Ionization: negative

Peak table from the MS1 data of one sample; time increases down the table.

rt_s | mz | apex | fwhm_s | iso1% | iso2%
856 | 112.988 | 1.4e1 | 8 | - | -
857 | 113.930 | 1.7e1 | 6 | - | -
857 | 968.551 | 1.7e1 | 5 | - | -
858 | 125.929 | 3.4e1 | 13 | - | -
858 | 967.563 | 2.5e1 | 6 | - | -
858 | 174.865 | 2.0e1 | 7 | - | -
858 | 142.943 | 9.1e0 | 4 | - | -
858 | 197.807 | 9.1e0 | 3 | - | -
858 | 161.866 | 6.1e0 | 6 | - | -
858 | 136.893 | 2.6e1 | 6 | - | -
858 | 1013.575 | 1.9e1 | 6 | - | -
859 | 300.876 | 1.4e1 | 3 | - | -
859 | 112.983 | 1.3e1 | 6 | - | -
859 | 405.269 | 4.4e1 | 16 | - | -
859 | 691.537 | 3.5e1 | 8 | - | -
859 | 778.494 | 2.7e1 | 4 | - | -
859 | 293.178 | 1.2e1 | 5 | - | -
859 | 207.838 | 5.1e0 | 3 | - | -
860 | 775.478 | 3.1e1 | 11 | - | -
860 | 176.860 | 1.5e1 | 6 | - | -
861 | 485.290 | 4.2e1 | 8 | - | -
861 | 169.870 | 5.1e0 | 5 | - | -
861 | 793.467 | 1.9e1 | 9 | - | -
861 | 983.558 | 1.8e1 | 5 | - | -
862 | 117.930 | 3.9e1 | 4 | - | -
862 | 102.934 | 2.0e1 | 6 | - | -
862 | 926.251 | 7.1e0 | 5 | - | -
862 | 101.934 | 1.9e1 | 3 | - | -
862 | 170.834 | 1.6e1 | 8 | - | -
863 | 234.821 | 1.5e1 | 4 | - | -
863 | 557.338 | 5.1e0 | 6 | - | -
863 | 216.855 | 1.7e1 | 3 | - | -
863 | 180.863 | 8.1e0 | 3 | - | -
864 | 200.859 | 2.3e1 | 2 | - | -
864 | 137.009 | 1.9e1 | 15 | - | -
864 | 199.853 | 3.8e1 | 5 | - | -
864 | 965.546 | 1.1e1 | 4 | - | -
864 | 1013.567 | 1.1e1 | 3 | - | -
865 | 123.900 | 1.1e1 | 5 | - | -
865 | 102.942 | 1.5e1 | 4 | - | -
865 | 169.882 | 1.0e1 | 5 | - | -
867 | 778.494 | 2.4e1 | 4 | - | -
867 | 168.838 | 1.3e1 | 6 | - | -
867 | 132.866 | 4.1e0 | 5 | - | -
867 | 691.538 | 3.2e1 | 11 | - | -
867 | 113.930 | 1.7e1 | 8 | - | -
867 | 126.932 | 8.1e0 | 5 | - | -
868 | 144.925 | 3.2e1 | 17 | - | -
868 | 174.869 | 2.6e1 | 5 | - | -
868 | 184.861 | 1.3e1 | 5 | - | -
869 | 102.932 | 1.4e1 | 4 | - | -
869 | 172.861 | 1.6e1 | 2 | - | -
869 | 137.011 | 1.6e1 | 3 | - | -
869 | 813.473 | 7.1e0 | 5 | - | -
870 | 125.931 | 3.6e1 | 8 | - | -
870 | 692.549 | 1.7e1 | 6 | - | -
870 | 112.984 | 1.5e1 | 4 | - | -
870 | 155.867 | 7.6e0 | 3 | - | -
871 | 325.185 | 3.9e1 | 6 | - | -
871 | 162.844 | 6.2e0 | 5 | - | -
873 | 485.279 | 2.9e1 | 13 | - | -
873 | 691.548 | 2.4e1 | 7 | - | -
873 | 114.936 | 2.4e1 | 14 | - | -
873 | 136.897 | 2.1e1 | 6 | - | -
873 | 172.872 | 1.6e1 | 2 | - | -
873 | 646.536 | 1.1e1 | 5 | - | -
873 | 125.872 | 6.1e0 | 4 | - | -
873 | 276.795 | 5.5e0 | 4 | - | -
873 | 117.927 | 4.4e1 | 11 | - | -
873 | 118.929 | 2.2e1 | 3 | - | -
873 | 926.252 | 9.1e0 | 3 | - | -
874 | 174.860 | 2.2e1 | 4 | - | -
874 | 272.788 | 1.8e1 | 7 | - | -
875 | 692.552 | 1.5e1 | 4 | - | -
875 | 123.901 | 1.0e1 | 4 | - | -
875 | 126.932 | 9.1e0 | 5 | - | -
875 | 128.932 | 9.1e0 | 4 | - | -
875 | 793.478 | 2.6e1 | 6 | - | -
875 | 120.903 | 6.1e0 | 5 | - | -
876 | 777.491 | 3.7e1 | 5 | - | -
876 | 129.934 | 7.1e0 | 10 | - | -
876 | 176.857 | 1.4e1 | 3 | - | -
877 | 325.191 | 3.3e1 | 4 | - | -
877 | 465.323 | 9.1e0 | 4 | - | -
877 | 118.899 | 8.2e0 | 6 | - | -
877 | 485.288 | 3.4e1 | 21 | - | -
877 | 713.185 | 1.9e1 | 6 | - | -
877 | 513.303 | 7.3e0 | 2 | - | -
878 | 125.929 | 4.4e1 | 12 | - | -
878 | 101.933 | 2.2e1 | 20 | - | -
878 | 421.228 | 1.8e1 | 6 | - | -
878 | 168.843 | 1.2e1 | 4 | - | -
878 | 311.176 | 6.1e0 | 4 | - | -
879 | 137.009 | 1.3e1 | 10 | - | -
879 | 698.525 | 6.1e0 | 5 | - | -
880 | 839.466 | 1.6e1 | 3 | - | -
880 | 183.854 | 1.0e1 | 4 | - | -
880 | 126.936 | 6.1e0 | 3 | - | -
880 | 118.930 | 1.8e1 | 5 | - | -
880 | 293.183 | 1.8e1 | 3 | - | -
881 | 925.219 | 1.3e1 | 4 | - | -
881 | 132.871 | 1.1e1 | 4 | - | -
881 | 135.897 | 1.1e1 | 5 | - | -
881 | 123.903 | 9.1e0 | 4 | - | -
881 | 136.897 | 2.7e1 | 8 | - | -
882 | 1011.544 | 2.1e1 | 3 | - | -
882 | 325.192 | 3.8e1 | 6 | - | -
882 | 681.302 | 3.6e1 | 8 | - | -
882 | 691.544 | 2.8e1 | 6 | - | -
882 | 637.165 | 1.3e1 | 3 | - | -
883 | 283.785 | 8.1e0 | 3 | - | -
884 | 1012.554 | 1.5e1 | 5 | - | -
884 | 128.933 | 9.1e0 | 4 | - | -
884 | 114.937 | 2.7e1 | 3 | - | -
884 | 174.867 | 2.1e1 | 5 | - | -
884 | 113.927 | 2.0e1 | 17 | - | -
884 | 767.436 | 1.4e1 | 5 | - | -
885 | 199.851 | 4.5e1 | 6 | - | -
885 | 157.867 | 6.1e0 | 7 | - | -
885 | 272.793 | 1.6e1 | 3 | - | -
885 | 465.315 | 1.2e1 | 4 | - | -
886 | 778.473 | 1.7e1 | 9 | - | -
886 | 406.281 | 2.1e1 | 11 | - | -
886 | 713.189 | 1.9e1 | 6 | - | -
886 | 127.869 | 7.1e0 | 8 | - | -
887 | 821.465 | 3.3e1 | 3 | - | -
887 | 102.932 | 1.8e1 | 3 | - | -
888 | 123.904 | 9.1e0 | 4 | - | -
888 | 274.790 | 1.3e1 | 6 | - | -
889 | 136.893 | 3.2e1 | 9 | - | -
890 | 125.932 | 4.2e1 | 9 | - | -
890 | 821.472 | 4.1e1 | 4 | - | -
890 | 325.189 | 3.8e1 | 3 | - | -
890 | 101.934 | 2.4e1 | 4 | - | -
890 | 129.933 | 9.1e0 | 9 | - | -
890 | 339.201 | 7.1e0 | 4 | - | -
891 | 646.533 | 1.0e1 | 4 | - | -
892 | 477.198 | 7.1e0 | 4 | - | -
892 | 693.538 | 2.1e1 | 5 | - | -
893 | 144.922 | 4.1e1 | 3 | - | -
893 | 406.273 | 2.4e1 | 5 | - | -
893 | 128.925 | 1.1e1 | 4 | - | -
894 | 822.468 | 2.4e1 | 6 | - | -
894 | 174.866 | 3.0e1 | 6 | - | -
894 | 807.503 | 2.8e1 | 5 | - | -
894 | 216.855 | 2.6e1 | 8 | - | -
894 | 713.168 | 2.1e1 | 4 | - | -
894 | 123.907 | 1.2e1 | 6 | - | -
894 | 142.949 | 8.1e0 | 7 | - | -
895 | 293.181 | 3.2e1 | 11 | - | -
895 | 183.861 | 1.0e1 | 3 | - | -
896 | 645.540 | 1.7e1 | 5 | - | -
896 | 325.183 | 3.8e1 | 6 | - | -
896 | 127.926 | 8.8e0 | 4 | - | -
897 | 778.468 | 8.1e0 | 3 | - | -
897 | 176.860 | 1.1e1 | 8 | - | -
898 | 293.185 | 3.1e1 | 5 | - | -
898 | 125.927 | 4.4e1 | 8 | - | -
899 | 949.535 | 9.2e0 | 4 | - | -
900 | 114.939 | 3.0e1 | 5 | - | -
900 | 795.464 | 2.5e1 | 6 | - | -
901 | 118.898 | 8.8e0 | 4 | - | -
901 | 344.864 | 1.1e1 | 4 | - | -
901 | 714.180 | 1.0e1 | 4 | - | -
902 | 325.188 | 3.5e1 | 9 | - | -
902 | 877.393 | 1.1e1 | 5 | - | -
903 | 619.250 | 4.1e1 | 4 | - | -
903 | 713.182 | 2.3e1 | 6 | - | -
903 | 145.929 | 1.3e1 | 7 | - | -
903 | 950.557 | 2.3e1 | 4 | - | -
903 | 234.818 | 1.4e1 | 6 | - | -
903 | 1003.535 | 1.3e1 | 3 | - | -
904 | 747.450 | 9.1e0 | 4 | - | -
905 | 813.464 | 4.1e1 | 4 | - | -
905 | 272.793 | 1.9e1 | 11 | - | -
905 | 208.829 | 1.4e1 | 10 | - | -
905 | 123.905 | 1.2e1 | 12 | - | -
905 | 531.116 | 1.1e1 | 4 | - | -
905 | 127.935 | 9.1e0 | 3 | - | -
905 | 997.579 | 2.8e1 | 4 | - | -
905 | 276.797 | 2.1e1 | 2 | - | -
905 | 183.861 | 1.4e1 | 8 | - | -
905 | 397.236 | 1.0e1 | 4 | - | -
906 | 485.284 | 4.2e1 | 8 | - | -
906 | 895.409 | 3.3e1 | 5 | - | -
906 | 174.867 | 3.0e1 | 10 | - | -
906 | 201.859 | 2.0e1 | 10 | - | -
906 | 925.246 | 1.9e1 | 5 | - | -
906 | 1005.492 | 1.8e1 | 4 | - | -
907 | 325.190 | 3.0e1 | 5 | - | -
907 | 751.430 | 2.6e1 | 5 | - | -
907 | 733.420 | 2.2e1 | 6 | - | -
907 | 935.361 | 1.5e1 | 3 | - | -
907 | 822.482 | 3.8e1 | 4 | - | -
907 | 112.985 | 2.6e1 | 17 | - | -
907 | 693.544 | 1.7e1 | 12 | - | -
908 | 293.183 | 3.6e1 | 16 | - | -
908 | 528.294 | 3.2e1 | 6 | - | -
908 | 797.463 | 2.7e1 | 8 | - | -
908 | 272.798 | 2.1e1 | 4 | - | -
